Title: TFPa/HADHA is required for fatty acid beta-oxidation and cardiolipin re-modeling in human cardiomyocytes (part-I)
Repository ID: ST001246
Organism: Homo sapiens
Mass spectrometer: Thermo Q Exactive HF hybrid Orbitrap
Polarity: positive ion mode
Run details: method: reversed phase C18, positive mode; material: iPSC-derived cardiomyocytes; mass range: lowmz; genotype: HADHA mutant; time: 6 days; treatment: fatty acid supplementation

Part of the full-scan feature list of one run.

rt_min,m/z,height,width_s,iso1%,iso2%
6.49,338.2325,3.8e5,18,-,-
6.49,214.9533,2.4e5,3,-,-
6.49,214.0704,2.1e5,11,-,-
6.50,213.2321,1.8e5,4,-,-
6.51,752.5565,2.1e6,4,40,-
6.51,850.6710,2.1e5,5,-,-
6.51,894.6260,1.9e5,1,-,-
6.51,892.6783,1.7e5,3,-,-
6.51,782.5673,1.6e5,5,-,-
6.52,824.6524,8.2e5,4,37,-
6.52,903.6521,2.8e5,2,-,-
6.52,852.6431,2.4e5,2,-,-
6.52,577.5659,2.3e5,2,-,-
6.52,786.5997,1.9e5,9,-,-
6.53,800.6524,1.5e6,5,53,14
6.53,836.1681,7.1e5,6,-,-
6.53,866.6634,3.5e5,4,76,-
6.53,214.1086,1.6e5,8,-,-
6.53,214.1017,8.6e5,10,-,-
6.53,130.1643,2.2e5,8,-,-
6.53,828.6921,1.9e5,3,-,-
6.54,160.0228,4.5e5,2,-,-
6.55,781.5927,3.2e5,6,-,-
6.55,203.4174,2.2e6,5,15,-
6.55,756.5898,1.9e6,10,-,-
6.55,184.0733,1.7e6,5,-,-
6.55,203.4235,1.5e6,5,-,-
6.55,203.6680,1.3e6,5,-,-
6.55,706.5747,8.3e5,4,38,-
6.55,203.6742,7.9e5,5,-,-
6.55,768.5902,5.8e5,5,60,-
6.55,806.6058,4.2e5,3,32,-
6.55,124.9998,3.3e5,3,-,-
6.55,832.6568,2.5e5,3,102,-
6.55,203.9246,1.7e5,5,-,-
6.56,820.5826,8.7e5,6,-,-
6.56,196.9135,7.4e5,4,12,-
6.56,196.9194,4.5e5,4,-,-
6.57,197.1644,3.5e5,4,-,-
6.57,824.6142,3.0e5,3,-,-
6.57,153.1385,2.2e5,3,-,-
6.57,786.0434,2.2e5,3,-,-
6.57,904.6576,2.0e5,3,-,-
6.58,822.6583,7.2e5,3,82,-
6.58,821.5857,5.0e5,6,-,-
6.58,825.6207,3.0e5,4,32,-
6.58,338.3415,1.9e5,5,-,-
6.58,151.0273,1.7e5,3,-,-
6.59,851.6374,5.3e5,7,-,-
6.60,135.0838,5.8e5,36,-,-
6.60,893.6249,2.6e5,3,71,74
6.60,636.5560,7.9e5,4,47,-
6.60,839.7004,3.6e5,4,-,-
6.60,867.6098,2.6e5,3,-,-
6.60,827.6710,2.4e5,5,-,-
6.60,196.1793,1.8e5,6,-,-
6.60,1149.3250,1.6e5,3,-,-
6.61,838.6294,8.9e5,4,62,-
6.61,812.6147,3.6e5,4,-,-
6.61,213.2321,1.7e5,2,-,-
6.61,877.6381,1.7e5,3,-,-
6.61,214.9559,1.6e5,2,-,-
6.62,196.1591,1.7e5,5,-,-
6.62,217.9679,1.6e5,6,-,-
6.63,666.6873,9.3e5,4,-,-
6.63,641.5118,8.0e5,4,64,-
6.63,649.5167,6.1e5,3,53,-
6.63,826.6656,5.9e5,5,-,-
6.63,644.5610,5.3e5,5,40,-
6.63,618.5460,1.7e5,5,-,-
6.63,774.5384,1.6e5,5,-,-
6.64,824.6528,1.3e6,4,47,-
6.64,757.5932,8.1e5,10,28,-
6.64,778.5718,5.7e5,5,49,-
6.64,575.5146,5.0e5,4,-,-
6.64,604.5664,4.6e5,4,-,-
6.64,601.5642,4.2e5,3,43,-
6.64,693.5434,3.5e5,5,52,-
6.64,624.6408,2.7e5,3,49,-
6.64,680.7029,2.7e5,5,61,-
6.64,800.5542,2.4e5,4,-,-
6.64,840.7021,2.1e5,5,-,-
6.64,137.1266,2.1e5,4,-,-
6.64,664.5823,1.7e5,3,-,-
6.65,475.4145,2.1e6,4,40,7
6.65,553.4592,1.4e6,4,47,-
6.65,842.6633,1.3e6,6,54,19
6.65,618.5818,1.0e6,4,43,10
6.65,632.5977,1.0e6,4,46,-
6.65,569.4329,9.9e5,4,34,7
6.65,419.3516,9.1e5,4,27,-
6.65,531.4766,6.9e5,4,36,-
6.65,688.5877,3.5e5,4,57,-
6.65,137.1232,3.4e5,4,-,-
6.65,492.4407,2.8e5,4,-,-
6.65,149.0597,2.5e5,4,-,-
6.65,690.6018,1.7e5,3,-,-
6.66,590.5511,2.6e5,4,44,-
6.66,158.0964,1.7e5,2,-,-
6.66,130.1529,1.7e5,4,-,-
6.66,210.3137,1.6e5,7,-,-
6.66,214.0670,1.6e5,4,-,-
6.66,605.5696,1.8e5,4,-,-
6.67,279.1522,5.4e5,4,-,-
6.67,704.6169,2.4e5,5,61,-
6.67,142.9963,2.0e5,2,-,-
6.68,663.5753,5.0e5,7,-,-
6.68,124.0870,3.9e5,45,-,-
6.68,194.1173,3.5e5,196,-,-
6.70,139.1229,3.8e5,38,-,-
6.70,846.6248,2.8e5,7,59,-
6.70,625.5166,2.5e5,4,-,-
6.70,750.5583,2.3e5,5,-,-
6.70,196.1802,1.8e5,10,-,-
6.71,586.5403,2.3e6,4,39,8
6.71,436.3418,1.5e6,27,-,-
6.71,614.5719,4.3e5,3,47,-
6.71,656.6187,3.2e5,4,35,-
6.71,435.3217,2.8e5,11,-,-
6.71,429.2402,2.2e5,3,-,-
6.71,269.2261,1.9e5,4,-,-
6.71,824.6143,1.8e5,3,-,-
6.71,537.3947,1.6e5,7,-,-
6.71,216.9227,3.5e5,11,-,-
6.71,259.1473,2.1e5,4,-,-
6.72,607.4697,4.8e5,3,29,-
6.72,1160.0015,3.0e5,3,75,17
6.72,670.6340,1.7e5,3,-,-
6.73,666.6871,1.9e6,4,-,-
6.73,601.5641,1.0e6,4,-,-
6.73,624.6407,6.3e5,4,47,15
6.73,581.5890,4.7e5,4,-,-
6.73,226.9512,3.3e5,12,-,-
6.73,651.5320,3.1e5,4,42,-
6.74,214.1018,1.1e6,30,-,-
6.74,646.5764,1.7e5,4,-,-
6.75,826.6680,5.0e5,6,61,20
6.75,1186.0178,2.2e5,3,109,-
6.76,667.6903,7.7e5,4,25,-
6.76,680.7028,7.0e5,4,51,16
6.76,602.5674,3.6e5,4,-,-
6.76,313.2735,8.8e5,6,19,-
6.76,633.4855,8.0e5,5,-,-
6.76,868.6790,2.7e5,5,54,-
6.76,758.2213,2.3e5,4,69,-
6.77,214.0703,2.7e5,4,-,-
6.77,217.9698,1.8e5,9,-,-
6.77,210.3123,1.7e5,4,-,-
6.78,196.1446,1.8e5,4,-,-
6.78,654.6032,1.7e5,3,33,-
6.79,696.6502,7.5e5,4,41,9
6.79,129.1022,6.4e5,49,-,-
6.79,595.5292,3.5e5,5,45,-
6.79,247.1665,1.8e5,6,-,-
6.79,690.6041,1.7e6,4,48,10
6.79,640.5857,1.6e6,7,44,12
6.79,577.5185,9.5e5,4,44,-
6.79,815.6995,9.0e5,6,57,19
6.79,688.5875,7.4e5,5,68,-
6.79,683.5013,6.8e5,4,55,42
6.79,682.6346,6.3e5,5,45,18
6.79,746.6657,6.0e5,4,53,-
6.79,732.6498,5.3e5,4,56,12
6.79,130.1612,4.8e5,21,-,-
6.79,341.3050,4.3e5,4,16,-
6.79,796.5826,3.7e5,4,-,-
6.79,675.4700,3.6e5,5,-,-
6.79,645.5447,3.5e5,3,40,-
6.79,634.4885,2.9e5,5,-,-
6.79,668.6159,2.7e5,6,54,-
6.79,837.6808,2.1e5,5,-,-
6.79,725.4851,1.9e5,4,-,-
6.79,301.1946,1.6e5,8,-,-
6.80,552.5713,6.6e5,5,-,-
6.80,775.6042,5.8e5,5,32,-
6.80,789.6845,3.9e5,5,61,-
6.80,818.5639,2.3e5,5,-,-
6.81,718.6345,2.3e5,5,56,-
6.82,693.5432,6.3e5,4,44,19
6.82,198.1767,3.0e5,7,-,-
6.82,196.1590,2.0e5,8,-,-
6.82,130.1532,2.0e5,7,-,-
6.82,797.5859,1.9e5,5,-,-
6.82,214.9550,1.9e5,3,-,-
6.84,774.6007,1.4e6,5,-,-
6.84,810.6821,9.9e5,4,60,23
6.84,393.2900,3.1e5,27,-,-
6.84,464.3732,2.9e5,24,-,-
6.84,553.5751,2.6e5,4,-,-
6.84,419.3159,1.8e5,3,-,-
6.84,806.6478,2.2e6,3,51,12
6.84,576.5713,1.6e6,4,51,-
6.84,339.2893,1.3e6,5,24,-
6.84,620.5977,1.1e6,3,46,-
6.84,236.1675,1.1e6,11,11,-
6.84,603.5344,1.0e6,3,38,-
6.84,784.6653,8.5e5,4,57,14
6.84,708.6508,7.8e5,3,53,10
6.84,659.5016,7.4e5,4,43,11
6.84,722.6658,7.3e5,3,60,-
6.84,827.5735,6.8e5,5,-,-
6.84,665.5826,6.0e5,4,-,-
6.84,681.6868,5.9e5,4,60,-
6.84,130.1614,5.9e5,5,-,-
6.84,642.5792,5.9e5,4,45,-
6.84,800.6163,4.8e5,4,58,-
6.84,437.3455,4.2e5,27,-,-
6.84,371.2403,4.0e5,8,15,-
6.84,663.4534,3.8e5,8,64,-
6.84,602.5872,3.6e5,2,55,-
6.84,279.1452,3.3e5,7,-,-
6.84,493.4081,3.3e5,22,-,-
6.84,532.4393,3.0e5,13,-,-
6.84,279.1410,3.0e5,104,-,-
6.84,787.6688,2.8e5,2,-,-
6.84,694.6343,2.6e5,2,55,-
6.84,761.5889,2.3e5,4,-,-
6.84,680.6197,2.2e5,2,-,-
6.84,695.7022,2.2e5,4,-,-
6.84,788.6151,2.0e5,5,-,-
6.84,792.6726,2.0e5,2,-,-
6.84,716.6184,1.7e5,2,-,-
6.85,121.0284,2.7e5,33,-,-
6.85,432.2380,2.1e5,6,-,-
6.86,350.2542,3.1e5,29,-,-
6.86,415.2115,2.0e5,4,-,-
6.87,214.1087,2.2e5,25,-,-
6.87,135.0838,5.4e5,27,-,-
6.87,131.1561,1.7e5,7,-,-
6.88,478.3890,2.3e6,26,38,7
6.88,801.6858,1.7e6,4,61,16
6.88,578.5872,1.6e6,4,45,9
6.88,826.5698,1.4e6,5,-,-
6.88,492.4045,1.0e6,19,-,-
6.88,827.7013,5.3e5,4,41,-
6.88,665.6916,3.9e5,3,54,-
6.88,800.6524,3.6e5,4,-,-
6.88,884.5283,3.4e5,5,-,-
6.88,565.5671,1.9e5,5,-,-
6.88,520.5088,1.7e5,3,-,-
6.88,828.5763,1.7e5,4,-,-
6.89,823.6670,3.4e5,4,62,-
6.89,600.5695,2.8e5,3,38,-
6.89,353.2517,1.8e5,16,-,-
6.91,213.2293,1.9e5,6,-,-
6.91,450.3580,1.8e5,3,-,-
6.92,668.5952,2.1e6,5,52,11
6.92,646.6134,1.9e6,5,50,12
6.92,833.7099,1.7e5,4,-,-
6.92,628.6027,5.7e5,5,47,-
6.92,130.1532,1.8e5,6,-,-
6.93,124.0870,4.0e5,69,-,-
6.93,733.7187,2.3e5,3,-,-
6.95,642.5793,6.4e5,4,-,-
6.95,196.1802,1.9e5,10,-,-
6.95,828.5836,1.7e5,4,-,-
6.95,602.5862,1.6e5,4,-,-
6.95,225.2092,3.9e5,12,-,-
6.95,785.6245,3.4e5,5,-,-
6.95,279.1450,2.3e5,3,-,-
6.97,579.2928,3.9e5,10,-,-
6.97,806.6031,3.7e5,5,42,-
6.97,643.5815,3.2e5,4,-,-
6.98,537.3946,2.4e5,12,-,-
6.99,130.1613,4.7e5,8,-,-
6.99,206.8939,1.7e5,14,-,-
7.00,776.6514,2.1e5,4,53,-
7.00,342.1675,1.9e5,6,-,-
7.00,164.9205,1.8e5,10,-,-
7.00,279.1770,2.8e5,16,-,-
7.00,303.1469,2.8e5,7,-,-
7.00,531.9896,2.0e5,6,44,-
7.00,803.6712,1.9e5,3,-,-
7.00,210.3122,1.7e5,7,-,-
7.01,802.6679,2.1e5,4,-,-
7.01,164.9300,1.6e5,7,-,-
7.02,429.2400,2.3e5,8,-,-
7.02,691.4182,2.3e5,8,-,-
7.02,218.9197,1.9e5,13,-,-
7.03,213.2319,2.6e5,3,-,-
7.03,214.9522,2.6e5,7,-,-
7.04,282.2792,1.7e5,3,-,-
7.05,214.0706,2.5e5,12,-,-
7.05,210.3155,1.7e5,7,-,-
7.06,216.9227,5.9e5,17,-,-
7.06,230.1402,3.7e5,165,-,-
7.06,683.7117,3.7e5,4,-,-
7.06,531.4885,2.3e5,2,-,-
7.07,637.6353,1.2e6,5,-,-
7.07,666.6872,1.2e6,5,53,14
7.07,651.6505,3.3e5,5,-,-
7.07,708.7336,2.6e5,3,-,-
7.07,170.1726,1.9e5,3,-,-
7.07,641.6651,1.6e5,4,-,-
7.08,893.7312,2.1e5,5,32,-
7.08,664.5874,1.3e6,5,46,15
7.08,1186.1885,9.2e5,3,68,35
7.08,148.3965,7.4e5,5,-,-
7.08,148.4003,4.9e5,4,-,-
7.08,631.5539,4.4e5,5,53,-
7.08,310.3127,4.1e5,4,-,-
7.08,148.6474,3.1e5,4,-,-
7.08,148.6512,2.0e5,4,-,-
7.08,130.1532,1.9e5,4,-,-
7.09,669.5429,1.3e6,6,46,11
7.09,652.6734,5.6e5,4,48,-
7.09,274.2742,1.6e5,3,-,-
7.10,142.0039,2.5e5,7,-,-
7.10,304.2123,1.8e5,3,-,-
7.11,130.1614,4.7e5,1,-,-
7.12,758.6056,1.2e6,6,53,11
7.12,780.5876,5.9e5,5,52,8
7.12,802.5697,3.6e5,5,49,-
7.12,666.6390,3.3e5,5,-,-
7.12,688.6217,3.0e5,4,-,-
7.13,135.0838,5.2e5,14,-,-
7.14,214.0739,4.4e5,37,-,-
7.14,198.1767,2.6e5,5,-,-
7.14,196.1591,1.9e5,21,-,-
7.14,667.6426,1.8e5,4,-,-
7.14,130.1531,1.8e5,6,-,-
7.14,220.9344,1.6e5,15,-,-
7.15,279.1450,2.5e5,22,-,-
7.16,303.1470,2.1e5,5,-,-
7.17,695.5586,7.7e5,4,48,-
7.17,690.6030,5.2e5,4,57,-
7.17,519.4745,3.0e5,4,39,-
7.17,750.5580,2.2e5,6,-,-
7.17,656.5958,1.9e5,3,-,-
7.17,537.3944,1.8e5,5,24,-
7.19,269.2262,2.1e6,5,19,-
7.19,226.2167,2.2e5,23,-,-
7.19,653.5477,1.7e5,3,-,-
7.19,437.3455,3.8e5,24,-,-
7.19,353.2518,1.8e5,11,-,-
7.19,214.1120,1.8e5,6,-,-
7.20,841.7160,1.0e6,5,54,14
7.21,863.6976,2.7e5,5,54,-
7.21,895.6402,6.4e5,6,-,-
7.21,838.1834,6.0e5,4,24,-
7.21,905.6692,3.0e5,4,56,-
7.21,897.6405,3.0e5,6,40,-
7.21,203.9212,2.2e5,4,-,-
7.21,760.5843,1.9e5,9,-,-
7.22,844.6790,3.8e5,4,58,-
7.24,896.6430,3.9e5,5,-,-
7.24,866.6606,2.8e5,3,83,-
7.24,214.9527,2.3e5,3,-,-
7.24,213.2317,2.1e5,2,-,-
7.24,896.1419,1.7e5,2,-,-
7.26,198.1767,2.9e5,13,-,-
7.26,214.1087,2.3e5,13,-,-
7.26,214.0324,2.0e5,7,-,-
7.26,217.9673,1.7e5,12,-,-
7.26,130.1536,1.7e5,5,-,-
7.26,436.3418,1.2e6,49,-,-
7.26,692.6199,7.7e5,3,41,7
7.26,695.5589,6.8e5,4,40,10
7.26,685.5170,5.6e5,4,-,-
7.26,130.1612,5.0e5,8,-,-
7.26,784.6208,4.7e5,6,46,-
7.26,870.6948,3.9e5,5,34,-
7.26,748.6813,3.4e5,4,42,-
7.26,734.6656,2.7e5,5,69,-
7.26,341.3052,2.7e5,5,-,-
7.26,691.6043,2.7e5,4,-,-
7.26,806.6037,2.3e5,2,-,-
7.26,651.5326,1.9e5,5,25,-
7.29,214.1121,1.7e5,6,-,-
7.30,686.5199,2.3e5,3,22,-
7.30,214.1480,2.1e5,7,-,-
7.30,196.1591,2.1e5,14,-,-
7.30,149.0163,1.9e5,6,-,-
7.32,577.5166,2.5e5,3,38,-
7.32,537.3947,2.3e5,7,40,-
7.32,419.3154,1.6e5,4,-,-
7.34,214.9535,1.8e5,4,-,-
7.34,213.2313,1.8e5,10,-,-
7.34,130.1540,1.7e5,10,-,-
7.35,810.6367,2.4e5,4,-,-
7.35,206.8939,2.1e5,8,-,-
7.36,603.5327,4.9e5,4,39,-
7.36,164.9206,2.0e5,10,-,-
7.37,130.1657,2.1e5,2,-,-
7.37,130.1533,2.2e5,6,-,-
7.38,619.5273,2.2e6,4,42,8
7.38,614.5720,9.5e5,4,42,-
7.38,635.5007,1.8e5,3,37,-
7.39,214.1018,1.0e6,63,-,-
7.41,607.6140,5.9e5,4,45,-
7.41,691.4182,2.1e5,9,-,-
7.41,694.7190,2.0e5,3,-,-
7.41,342.1678,1.9e5,2,-,-
7.41,415.2728,1.7e5,3,-,-
7.42,640.5875,2.2e6,5,43,-
7.42,661.5170,2.7e5,4,48,-
7.42,629.5957,1.6e5,3,-,-
7.44,703.5019,2.0e5,5,-,-
7.45,668.6190,2.8e5,4,-,-
7.45,605.5501,2.4e5,4,47,-
